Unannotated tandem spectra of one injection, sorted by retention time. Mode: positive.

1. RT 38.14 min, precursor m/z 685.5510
72.9691 ... 10
81.0550 ... 5
91.0681 ... 5
97.0720 ... 5
109.1010 ... 5
149.0200 ... 8
166.9030 ... 4
220.9101 ... 5
225.0930 ... 8
240.1161 ... 6
285.0000 ... 5
299.1530 ... 8
355.1150 ... 10
356.0341 ... 22
358.9410 ... 29
359.3870 ... 4
359.9280 ... 18
412.2291 ... 6
429.0280 ... 14
429.3490 ... 7
430.1550 ... 15
570.6080 ... 100

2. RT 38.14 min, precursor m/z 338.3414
54.9691 ... 24
56.9880 ... 100
69.0070 ... 25
71.0571 ... 29
80.9300 ... 25
83.0570 ... 44
84.0220 ... 28
95.1060 ... 24
96.9040 ... 30
100.1210 ... 71
111.1010 ... 27
121.0420 ... 25
123.0020 ... 27
149.0200 ... 26
165.0641 ... 22
182.1620 ... 32
193.0181 ... 28
209.2310 ... 35
209.8390 ... 29
210.1570 ... 24
227.2261 ... 47
249.2880 ... 34

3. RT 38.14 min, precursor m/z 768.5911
184.0480 ... 100
341.1811 ... 4
627.5360 ... 13

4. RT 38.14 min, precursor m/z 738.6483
184.0490 ... 100
185.0610 ... 16
535.1221 ... 6

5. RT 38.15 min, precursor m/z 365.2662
57.0610 ... 62
68.9840 ... 59
81.0290 ... 39
85.1050 ... 66
95.1330 ... 36
111.0740 ... 25
115.1170 ... 24
149.8070 ... 26
150.9670 ... 45
172.9720 ... 29
192.9331 ... 38
196.7920 ... 37
197.1600 ... 32
209.1100 ... 25
249.2630 ... 40
265.1151 ... 25
288.3520 ... 27
289.2180 ... 24
305.1631 ... 97
319.0190 ... 27
321.1330 ... 27
347.1831 ... 100

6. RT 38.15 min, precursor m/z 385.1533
73.0411 ... 22
91.0620 ... 18
148.9611 ... 23
150.8491 ... 16
166.9170 ... 20
168.8361 ... 11
221.2410 ... 14
223.1371 ... 36
225.0291 ... 66
226.0120 ... 27
227.0480 ... 100
239.1330 ... 28
240.0570 ... 15
241.0470 ... 52
246.1240 ... 15
297.0010 ... 22
298.3350 ... 12
298.9620 ... 13
300.7870 ... 16
301.1610 ... 17
331.1351 ... 12
358.7161 ... 62

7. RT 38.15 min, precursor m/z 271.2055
54.8960 ... 25
56.9100 ... 37
69.0950 ... 36
70.9731 ... 23
81.0030 ... 35
87.9730 ... 41
95.0610 ... 24
97.0420 ... 22
109.1230 ... 29
121.0440 ... 19
130.0640 ... 41
136.9540 ... 16
142.1250 ... 100
147.0230 ... 33
159.0480 ... 17
165.0590 ... 19
170.9301 ... 16
197.1661 ... 19
201.1970 ... 15
215.1951 ... 16
229.1230 ... 33
253.0861 ... 34

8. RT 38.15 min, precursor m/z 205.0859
54.9950 ... 46
57.0380 ... 45
78.9241 ... 31
87.9010 ... 30
97.0450 ... 36
114.9840 ... 30
120.9140 ... 37
122.0471 ... 58
124.1020 ... 44
132.9710 ... 38
135.0470 ... 62
145.9791 ... 48
148.9771 ... 52
149.8170 ... 80
150.1690 ... 49
160.0090 ... 73
161.9850 ... 29
163.9660 ... 58
164.9381 ... 39
177.9970 ... 100
188.0601 ... 57
191.1360 ... 37

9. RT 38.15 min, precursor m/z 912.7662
81.0351 ... 6
83.0530 ... 8
90.9130 ... 4
95.0770 ... 11
97.0970 ... 5
109.0420 ... 5
118.9561 ... 5
163.0780 ... 9
246.9390 ... 6
263.2131 ... 5
333.2710 ... 6
339.3140 ... 6
379.2141 ... 6
417.1720 ... 5
451.6880 ... 5
516.3070 ... 5
551.3210 ... 5
597.3230 ... 6
601.5840 ... 100
603.6270 ... 33
768.6640 ... 6
816.4590 ... 9

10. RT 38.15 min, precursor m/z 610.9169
73.0100 ... 18
91.0250 ... 8
166.7910 ... 11
220.9041 ... 10
239.1440 ... 10
240.2080 ... 11
281.0110 ... 9
284.8520 ... 8
285.1860 ... 13
298.9070 ... 14
300.1730 ... 11
355.0660 ... 88
356.0261 ... 100
384.6960 ... 19
426.6950 ... 27
468.8300 ... 35
483.6871 ... 13
484.1641 ... 8
510.9050 ... 45
514.7141 ... 32
542.8200 ... 17
575.4040 ... 9

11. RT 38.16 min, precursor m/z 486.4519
60.0031 ... 100
71.0350 ... 4
74.0640 ... 5
82.9551 ... 3
85.0730 ... 4
88.1060 ... 7
95.0020 ... 7
114.9870 ... 3
139.1580 ... 6
199.1580 ... 4
307.1890 ... 3
359.3091 ... 6
360.7780 ... 4
372.4281 ... 7
374.7290 ... 11
386.7660 ... 6
403.0550 ... 3
426.0401 ... 5
430.4940 ... 4
430.8311 ... 3
433.0751 ... 4
444.1441 ... 4

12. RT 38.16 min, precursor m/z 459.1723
73.0010 ... 19
91.0380 ... 13
119.0200 ... 19
123.1471 ... 15
148.9540 ... 61
149.8991 ... 24
159.0730 ... 98
167.0280 ... 44
167.8630 ... 19
221.1440 ... 18
221.8351 ... 14
222.2070 ... 64
224.9660 ... 61
226.0470 ... 74
239.0370 ... 52
239.9530 ... 24
296.0251 ... 14
298.9750 ... 61
300.1140 ... 73
370.1461 ... 17
382.1281 ... 14
383.2910 ... 100

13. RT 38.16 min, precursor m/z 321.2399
56.9850 ... 20
68.9680 ... 34
70.9280 ... 11
81.0630 ... 18
82.9971 ... 30
85.0201 ... 11
92.9970 ... 8
95.0071 ... 35
97.0530 ... 27
99.0310 ... 41
105.0760 ... 6
107.0401 ... 10
111.0340 ... 17
121.0400 ... 20
122.9960 ... 12
135.1040 ... 11
148.9960 ... 15
177.0420 ... 7
195.0470 ... 6
285.1890 ... 6
303.1060 ... 7
321.2370 ... 100

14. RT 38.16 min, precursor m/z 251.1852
56.9940 ... 58
57.9190 ... 8
58.9770 ... 100
59.9630 ... 23
94.9800 ... 10
96.0920 ... 18
99.0180 ... 16
101.0730 ... 48
120.1340 ... 10
121.0280 ... 19
121.9120 ... 8
149.0180 ... 23
149.9530 ... 25
151.0020 ... 9
154.0420 ... 12
163.0251 ... 11
192.0670 ... 14
193.1021 ... 14
196.0230 ... 47
224.0850 ... 28
234.0880 ... 34
235.0320 ... 59

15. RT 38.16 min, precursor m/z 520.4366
85.0421 ... 3
86.0670 ... 7
102.1360 ... 35
104.1090 ... 64
123.1030 ... 5
125.0230 ... 3
148.9690 ... 3
158.9830 ... 6
184.0121 ... 100
258.0360 ... 3
264.1811 ... 15
299.2120 ... 3
300.0201 ... 7
345.0221 ... 3
443.2410 ... 4
502.3931 ... 15

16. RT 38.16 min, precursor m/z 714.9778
355.7370 ... 38
383.8500 ... 98
398.4430 ... 13
398.7930 ... 19
399.6941 ... 25
425.7770 ... 86
440.8721 ... 24
441.8830 ... 15
467.9890 ... 90
482.7190 ... 21
483.1180 ... 12
509.8410 ... 100
510.2961 ... 23
513.8550 ... 36
514.6780 ... 12
520.8611 ... 18
541.8301 ... 29
562.9100 ... 26
563.7010 ... 14
577.8881 ... 63
591.0190 ... 16
604.9431 ... 42

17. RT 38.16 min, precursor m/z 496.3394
86.0390 ... 5
104.0640 ... 70
184.0480 ... 100
313.2640 ... 4
383.1671 ... 3
384.2010 ... 5
440.2111 ... 14
478.3741 ... 17
496.3451 ... 50

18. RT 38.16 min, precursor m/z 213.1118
54.9880 ... 41
56.9690 ... 53
66.9830 ... 11
69.0761 ... 58
83.0360 ... 17
92.9990 ... 15
95.0990 ... 19
97.0860 ... 21
99.0070 ... 28
107.0780 ... 19
109.1420 ... 20
111.0420 ... 29
121.0061 ... 11
125.0510 ... 11
126.1500 ... 14
127.0471 ... 14
139.0720 ... 21
141.0150 ... 18
157.0840 ... 26
177.0201 ... 11
185.1200 ... 16
213.1151 ... 100

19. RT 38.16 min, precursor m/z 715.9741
356.7881 ... 24
358.8470 ... 40
384.8491 ... 20
386.7270 ... 48
387.0811 ... 20
400.7440 ... 23
426.9500 ... 26
427.7740 ... 25
428.7470 ... 78
442.8580 ... 20
470.7530 ... 50
485.9110 ... 36
495.8621 ... 27
511.9550 ... 24
512.8651 ... 100
516.8370 ... 23
523.9050 ... 38
544.8080 ... 20
565.7040 ... 22
566.8460 ... 22
580.8961 ... 57
607.9830 ... 52

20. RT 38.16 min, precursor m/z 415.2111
73.9471 ... 7
83.0460 ... 3
85.0010 ... 3
91.0820 ... 4
111.0230 ... 3
119.0991 ... 100
120.1210 ... 61
123.0381 ... 4
128.9840 ... 4
133.0281 ... 4
135.0230 ... 4
147.0441 ... 3
151.1150 ... 4
202.1350 ... 6
216.0780 ... 6
255.1411 ... 5
296.0141 ... 3
344.9041 ... 4
345.2640 ... 3
345.8451 ... 9
346.3581 ... 4

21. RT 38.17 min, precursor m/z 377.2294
56.9781 ... 10
70.9711 ... 17
84.9770 ... 12
95.0751 ... 9
102.0760 ... 93
123.1591 ... 14
126.9760 ... 9
129.0170 ... 22
135.0930 ... 14
137.1140 ... 16
179.0881 ... 18
185.1400 ... 13
245.0941 ... 8
259.0100 ... 8
283.0520 ... 8
294.2480 ... 9
318.2380 ... 15
322.1461 ... 8
327.3820 ... 8
335.3321 ... 12
336.2350 ... 100
360.3900 ... 28

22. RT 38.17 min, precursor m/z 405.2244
56.9010 ... 22
71.0541 ... 75
102.0300 ... 15
108.8930 ... 18
123.0640 ... 14
148.9450 ... 100
151.1360 ... 17
163.1630 ... 25
222.9980 ... 30
224.0590 ... 23
224.9731 ... 33
226.0580 ... 29
227.0311 ... 64
227.9860 ... 17
228.9951 ... 29
240.1691 ... 32
242.0911 ... 19
297.0551 ... 28
298.0960 ... 60
300.1370 ... 15
363.0001 ... 39
387.3680 ... 50

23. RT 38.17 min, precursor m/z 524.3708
86.0620 ... 5
94.9930 ... 4
104.1111 ... 83
184.0921 ... 100
184.9930 ... 4
258.1320 ... 3
341.2720 ... 7
506.3980 ... 12

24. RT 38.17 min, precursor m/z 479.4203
71.0950 ... 16
85.0240 ... 14
88.0190 ... 18
95.0750 ... 26
97.0540 ... 23
123.1541 ... 20
142.1530 ... 100
149.0470 ... 19
166.9691 ... 22
202.0911 ... 16
223.0791 ... 22
225.0390 ... 15
225.9431 ... 15
226.9420 ... 15
241.1051 ... 26
285.1290 ... 21
296.9810 ... 25
298.0540 ... 18
301.0891 ... 17
302.1050 ... 17
372.0780 ... 21
461.4510 ... 14

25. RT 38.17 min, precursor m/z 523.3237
56.9700 ... 11
70.9040 ... 7
81.1101 ... 10
84.9740 ... 14
95.0770 ... 24
104.0500 ... 100
105.0670 ... 28
109.0270 ... 17
111.1320 ... 13
123.1050 ... 14
124.9750 ... 13
184.0311 ... 97
184.9650 ... 34
211.0911 ... 11
235.2760 ... 8
335.0551 ... 9
430.1250 ... 8
446.3910 ... 9
463.3000 ... 35
469.4841 ... 7
478.9060 ... 11
505.2921 ... 37

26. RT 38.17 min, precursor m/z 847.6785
74.0070 ... 20
95.1000 ... 8
134.9821 ... 7
177.1730 ... 8
184.0480 ... 35
192.9960 ... 5
225.0560 ... 10
239.0060 ... 7
285.1070 ... 7
295.1150 ... 10
415.2470 ... 11
544.5460 ... 7
551.7570 ... 6
570.6380 ... 27
591.1661 ... 11
595.5710 ... 13
598.5570 ... 7
619.3980 ... 6
623.8201 ... 5
666.3470 ... 7
834.4790 ... 6
847.6900 ... 100

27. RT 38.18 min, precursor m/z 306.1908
54.9210 ... 6
57.0160 ... 10
71.0191 ... 7
73.0170 ... 9
73.9690 ... 4
83.0860 ... 5
88.0450 ... 22
99.0180 ... 100
113.1380 ... 10
120.9611 ... 6
135.9641 ... 6
138.8960 ... 4
161.0331 ... 7
165.0590 ... 7
170.1230 ... 5
199.0800 ... 10
241.1831 ... 4
246.0820 ... 12
260.1721 ... 6
270.2141 ... 4
288.2840 ... 8
289.0230 ... 5

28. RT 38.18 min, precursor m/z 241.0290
54.9561 ... 51
56.9751 ... 100
69.0311 ... 73
71.0291 ... 33
83.0070 ... 61
85.0660 ... 33
91.0440 ... 23
93.0430 ... 33
95.0590 ... 32
97.0880 ... 59
105.0500 ... 42
109.0220 ... 40
111.0901 ... 23
121.0680 ... 22
137.1030 ... 20
149.0710 ... 29
156.9290 ... 39
181.0350 ... 27
185.0590 ... 27
199.2101 ... 24
213.1161 ... 38
223.0680 ... 76

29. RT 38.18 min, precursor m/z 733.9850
184.0641 ... 100
357.0130 ... 14
358.7821 ... 9
384.7920 ... 13
398.0341 ... 9
426.7401 ... 25
438.6820 ... 9
441.6551 ... 9
465.8330 ... 14
468.7830 ... 11
483.7031 ... 16
484.0070 ... 9
486.9541 ... 8
511.0921 ... 17
542.8600 ... 23
549.6860 ... 11
578.6951 ... 10
597.8650 ... 11
605.9760 ... 10
616.9811 ... 18
655.8171 ... 10
687.3440 ... 10

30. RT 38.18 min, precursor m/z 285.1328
55.0270 ... 53
57.0300 ... 97
62.9860 ... 36
68.9980 ... 36
71.0501 ... 48
83.0710 ... 23
88.0990 ... 74
89.0800 ... 32
95.1210 ... 29
99.0050 ... 94
109.1090 ... 22
123.0960 ... 23
124.9280 ... 25
141.9901 ... 88
143.0551 ... 93
144.0990 ... 100
159.8351 ... 26
160.8680 ... 27
187.1420 ... 26
243.1380 ... 38
267.1090 ... 31
269.0310 ... 93

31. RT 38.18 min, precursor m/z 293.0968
56.9640 ... 10
58.9150 ... 6
69.0771 ... 5
71.0331 ... 4
81.0370 ... 3
83.0750 ... 6
95.0760 ... 5
101.0641 ... 56
101.9860 ... 3
109.1150 ... 5
123.0000 ... 100
135.1200 ... 3
139.0730 ... 3
148.9960 ... 20
179.0141 ... 4
181.0500 ... 3
197.0881 ... 15
233.0801 ... 7
237.1411 ... 3
257.3140 ... 3

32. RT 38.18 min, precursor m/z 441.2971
58.9260 ... 34
59.9380 ... 8
70.9490 ... 11
74.0061 ... 7
83.0480 ... 9
88.0821 ... 17
95.0561 ... 12
98.9461 ... 100
100.0530 ... 29
101.1350 ... 10
102.1400 ... 17
117.0351 ... 19
159.0911 ... 10
159.9660 ... 8
353.0310 ... 38
356.9820 ... 8
382.4710 ... 18
384.9990 ... 13
389.3160 ... 8
407.3361 ... 10
424.4670 ... 13
425.3351 ... 15

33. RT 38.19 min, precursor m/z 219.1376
44.9351 ... 13
54.9650 ... 12
55.9311 ... 7
58.9090 ... 5
69.0100 ... 4
83.0390 ... 11
84.1090 ... 10
100.1111 ... 100
101.0270 ... 10
111.0720 ... 20
112.0080 ... 21
129.0560 ... 9
130.1420 ... 4
148.0150 ... 3
155.0400 ... 8
156.0200 ... 39
162.0741 ... 4
173.0191 ... 6
174.0420 ... 21
176.0580 ... 3
200.0801 ... 5
203.0791 ... 5

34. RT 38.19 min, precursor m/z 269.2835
54.9911 ... 31
56.9100 ... 10
68.9540 ... 5
81.0281 ... 7
83.0490 ... 5
97.0370 ... 3
99.0751 ... 100
109.0801 ... 3
213.1780 ... 4

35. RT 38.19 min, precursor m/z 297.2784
54.9400 ... 25
57.0100 ... 36
68.9980 ... 16
72.9390 ... 19
74.9500 ... 7
81.0140 ... 22
83.0570 ... 23
84.9790 ... 7
91.1090 ... 25
94.9760 ... 10
97.0590 ... 19
107.1060 ... 7
109.1480 ... 11
111.0851 ... 12
133.0561 ... 9
225.0350 ... 33
226.0150 ... 18
227.0251 ... 100
229.1870 ... 16
279.2410 ... 15
281.1270 ... 12
283.0330 ... 18

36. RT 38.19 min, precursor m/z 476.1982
88.0541 ... 36
123.1550 ... 31
142.0260 ... 100
149.0051 ... 26
149.9580 ... 23
151.0680 ... 20
166.9720 ... 32
168.9520 ... 20
202.0370 ... 26
223.0041 ... 24
224.9690 ... 23
226.0120 ... 31
226.9580 ... 42
238.9910 ... 24
240.0200 ... 31
241.1050 ... 25
284.3191 ... 22
297.1581 ... 35
297.8670 ... 23
301.0760 ... 35
302.0551 ... 23
372.0980 ... 41

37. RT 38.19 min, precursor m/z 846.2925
74.0710 ... 12
147.0390 ... 12
166.9600 ... 23
184.0510 ... 100
220.9940 ... 29
225.0550 ... 63
225.8650 ... 10
227.0570 ... 8
239.0390 ... 47
241.0110 ... 21
295.2170 ... 20
299.0061 ... 18
300.1230 ... 30
301.1550 ... 27
314.0570 ... 8
354.9781 ... 15
363.9310 ... 8
368.9620 ... 19
370.0500 ... 13
571.6670 ... 13
665.6020 ... 9
812.2280 ... 9

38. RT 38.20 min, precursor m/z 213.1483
54.9831 ... 50
57.0210 ... 77
67.0390 ... 16
69.0301 ... 100
70.9911 ... 15
81.0840 ... 19
83.1160 ... 31
92.9820 ... 18
95.1280 ... 26
97.0470 ... 32
99.0231 ... 31
107.1020 ... 23
109.1111 ... 23
111.1430 ... 33
125.0690 ... 30
126.1571 ... 21
127.0340 ... 23
138.9411 ... 19
141.0050 ... 40
157.0530 ... 28
171.1970 ... 15
185.0600 ... 18

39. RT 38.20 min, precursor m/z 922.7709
80.9030 ... 58
83.0680 ... 93
109.1110 ... 58
122.9280 ... 26
132.9730 ... 30
147.0041 ... 41
184.0810 ... 24
193.1621 ... 24
261.1530 ... 27
306.0231 ... 43
337.2791 ... 47
394.0141 ... 26
423.3710 ... 23
467.3720 ... 42
489.5400 ... 32
575.5680 ... 36
576.1070 ... 23
654.5361 ... 61
761.1680 ... 35
775.5460 ... 26
778.8050 ... 50
837.6960 ... 100

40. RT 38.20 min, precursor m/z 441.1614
56.9630 ... 3
82.9720 ... 3
99.0281 ... 100
120.9930 ... 3
158.9720 ... 9
315.1141 ... 4
352.0851 ... 37
356.7350 ... 8
381.2831 ... 9
385.0930 ... 3

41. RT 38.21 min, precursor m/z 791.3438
86.0621 ... 8
184.0130 ... 100
315.3670 ... 33
609.5920 ... 3
733.6011 ... 5
775.3240 ... 16

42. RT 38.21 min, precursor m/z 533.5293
57.0051 ... 21
69.0120 ... 34
70.9871 ... 39
72.9810 ... 25
80.9760 ... 32
83.0281 ... 73
95.0200 ... 27
97.0960 ... 49
106.9100 ... 21
109.1170 ... 20
111.0590 ... 34
123.0890 ... 26
135.0690 ... 41
139.0940 ... 26
149.0240 ... 48
167.1071 ... 42
219.1900 ... 72
221.0780 ... 100
225.0170 ... 77
237.1880 ... 58
239.0900 ... 76
515.4090 ... 21

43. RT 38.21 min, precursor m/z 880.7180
80.9781 ... 15
86.0160 ... 9
95.0510 ... 8
104.0770 ... 5
105.1190 ... 7
118.9990 ... 7
121.0570 ... 7
133.0700 ... 7
137.1110 ... 6
161.0670 ... 6
163.1401 ... 17
183.9810 ... 100
184.9751 ... 10
197.0110 ... 39
201.1681 ... 8
206.1750 ... 5
305.9710 ... 36
381.1790 ... 6
504.4200 ... 7
560.0700 ... 6
603.5020 ... 12
612.6661 ... 6

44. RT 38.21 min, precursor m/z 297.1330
54.8981 ... 44
56.9971 ... 29
68.9751 ... 20
70.9840 ... 10
72.9321 ... 21
80.9680 ... 21
83.0640 ... 18
85.1000 ... 11
91.0420 ... 25
93.0480 ... 9
95.0500 ... 13
121.0741 ... 10
123.0981 ... 9
139.0470 ... 13
198.9541 ... 9
225.0641 ... 35
225.7920 ... 10
227.0750 ... 100
228.9531 ... 10
279.0970 ... 11
281.0190 ... 18
282.9571 ... 18

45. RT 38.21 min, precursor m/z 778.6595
123.0080 ... 13
146.9410 ... 28
183.9631 ... 63
238.9520 ... 34
242.9551 ... 34
255.1400 ... 20
271.0500 ... 100
491.3650 ... 61
493.4571 ... 17
498.4850 ... 14
507.3630 ... 22
507.6940 ... 16
533.4901 ... 18
545.9330 ... 21
571.4250 ... 13
573.4581 ... 13
577.4911 ... 13
595.3080 ... 33
595.7390 ... 15
654.5690 ... 38
719.5330 ... 17
725.7040 ... 17

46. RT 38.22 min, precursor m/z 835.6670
86.0520 ... 13
146.9040 ... 4
184.0990 ... 100
185.0500 ... 16
652.6960 ... 43
776.7161 ... 28

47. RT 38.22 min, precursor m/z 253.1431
56.9901 ... 78
68.9840 ... 27
81.0770 ... 41
85.0321 ... 22
95.0281 ... 43
97.1031 ... 23
98.9920 ... 87
106.9611 ... 22
109.0710 ... 25
111.1450 ... 23
112.8940 ... 13
119.1350 ... 13
121.0160 ... 19
123.1280 ... 39
133.1430 ... 15
141.0361 ... 69
151.1590 ... 16
169.0690 ... 16
179.2010 ... 25
197.0860 ... 100
225.0950 ... 25
234.9910 ... 12

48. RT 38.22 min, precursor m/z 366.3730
56.9261 ... 100
58.9530 ... 50
68.9740 ... 19
70.9940 ... 15
81.0251 ... 19
82.9980 ... 42
95.1290 ... 10
97.0690 ... 37
101.0150 ... 67
109.0410 ... 16
111.0280 ... 28
121.1130 ... 11
142.1130 ... 23
149.0950 ... 17
171.0580 ... 10
177.1131 ... 14
193.0811 ... 10
201.9721 ... 17
307.0051 ... 11
338.3590 ... 13
348.2390 ... 11
356.7220 ... 36

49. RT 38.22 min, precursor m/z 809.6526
86.1080 ... 7
146.9590 ... 5
184.0741 ... 100
185.0540 ... 13
604.5920 ... 3
626.5891 ... 21
750.6591 ... 13
809.6411 ... 13

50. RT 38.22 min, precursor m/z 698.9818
148.9590 ... 42
167.0310 ... 34
221.0840 ... 75
222.1381 ... 46
225.0901 ... 88
226.0401 ... 60
226.8940 ... 17
239.0740 ... 100
240.0860 ... 56
295.0890 ... 61
295.8370 ... 18
296.2800 ... 23
299.1070 ... 63
300.0691 ... 37
313.0011 ... 11
369.1570 ... 36
370.1930 ... 48
529.9050 ... 17
532.8580 ... 19
556.9390 ... 45
635.0060 ... 50
663.6891 ... 24

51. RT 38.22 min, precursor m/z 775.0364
184.0550 ... 13
221.0410 ... 4
225.0361 ... 3
314.3680 ... 52
315.3120 ... 100
383.6821 ... 6
425.7280 ... 8
426.0820 ... 8
440.9810 ... 7
466.8760 ... 4
467.8260 ... 8
482.7770 ... 7
509.8611 ... 24
513.8041 ... 10
525.7850 ... 4
536.7870 ... 4
542.0600 ... 11
577.9431 ... 9
590.8610 ... 3
605.0421 ... 10
714.8911 ... 13

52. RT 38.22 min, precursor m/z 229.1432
54.8940 ... 9
56.9520 ... 4
69.0590 ... 16
87.9800 ... 8
95.0420 ... 4
97.0381 ... 4
100.0031 ... 100
108.0451 ... 10
114.0580 ... 12
115.1391 ... 7
151.0080 ... 8
159.0951 ... 3

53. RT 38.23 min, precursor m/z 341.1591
54.9131 ... 21
56.9981 ... 12
67.0130 ... 4
69.0740 ... 4
71.0190 ... 8
73.0101 ... 58
75.0080 ... 4
80.9410 ... 6
83.0050 ... 3
85.1051 ... 7
91.0621 ... 65
99.0270 ... 100
122.9960 ... 3
131.0000 ... 4
268.9480 ... 6
285.3450 ... 6
323.3130 ... 6
325.0221 ... 24

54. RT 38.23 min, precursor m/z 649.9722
202.1770 ... 9
264.2031 ... 14
283.0750 ... 10
353.9330 ... 15
358.0280 ... 12
381.4000 ... 14
381.8820 ... 15
396.6790 ... 12
397.8900 ... 19
399.9211 ... 25
423.6570 ... 38
441.8370 ... 12
455.9751 ... 13
465.8361 ... 29
466.3560 ... 14
483.9250 ... 14
507.8330 ... 41
511.6021 ... 14
522.8360 ... 33
550.0541 ... 100
581.9940 ... 19
589.8420 ... 12

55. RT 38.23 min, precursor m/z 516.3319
57.0180 ... 3
84.9920 ... 7
88.0520 ... 4
95.0820 ... 3
102.1410 ... 100
119.0940 ... 36
127.0491 ... 4
134.9961 ... 6
327.2250 ... 18
355.2450 ... 17

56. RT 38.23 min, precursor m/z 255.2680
54.9650 ... 47
56.9011 ... 100
66.9500 ... 20
68.9970 ... 60
81.0580 ... 29
83.0150 ... 41
85.0780 ... 21
92.8950 ... 19
95.1110 ... 36
97.1350 ... 36
109.1200 ... 35
111.1080 ... 26
114.0821 ... 23
121.1500 ... 23
136.9890 ... 21
138.9751 ... 24
148.9990 ... 28
157.0970 ... 28
195.0930 ... 41
199.1161 ... 82
213.1720 ... 19
237.1440 ... 40

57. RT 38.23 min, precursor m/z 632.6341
252.2551 ... 9
264.2870 ... 100
264.7180 ... 5
265.0850 ... 4
282.2531 ... 11
335.2470 ... 4
354.7570 ... 10
368.2800 ... 3
383.0230 ... 14
383.6860 ... 4
398.8070 ... 8
424.6950 ... 11
425.7390 ... 7
439.7570 ... 6
466.8330 ... 15
481.8240 ... 8
482.8060 ... 3
508.9740 ... 13
524.0980 ... 8
551.0490 ... 16
597.2660 ... 3
614.5811 ... 4

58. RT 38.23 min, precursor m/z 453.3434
67.0020 ... 7
70.9890 ... 15
84.9720 ... 7
95.1041 ... 14
99.0540 ... 7
100.0920 ... 10
121.0710 ... 10
123.1320 ... 8
125.0020 ... 6
209.1690 ... 17
210.2110 ... 33
226.1391 ... 18
229.1330 ... 7
235.1800 ... 6
239.1921 ... 10
239.9051 ... 8
249.1991 ... 6
335.1190 ... 13
336.1980 ... 14
407.2551 ... 10
435.3590 ... 100
444.1811 ... 9

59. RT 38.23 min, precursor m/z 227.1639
54.9141 ... 100
56.9360 ... 3
69.0100 ... 4
73.0691 ... 19
83.0650 ... 48
95.1210 ... 4
100.1000 ... 6
107.0880 ... 3
121.0650 ... 3

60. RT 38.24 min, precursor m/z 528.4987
104.0780 ... 77
184.0791 ... 100
511.4510 ... 21

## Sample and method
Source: Homo sapiens
Mass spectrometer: Orbitrap Eclipse
Run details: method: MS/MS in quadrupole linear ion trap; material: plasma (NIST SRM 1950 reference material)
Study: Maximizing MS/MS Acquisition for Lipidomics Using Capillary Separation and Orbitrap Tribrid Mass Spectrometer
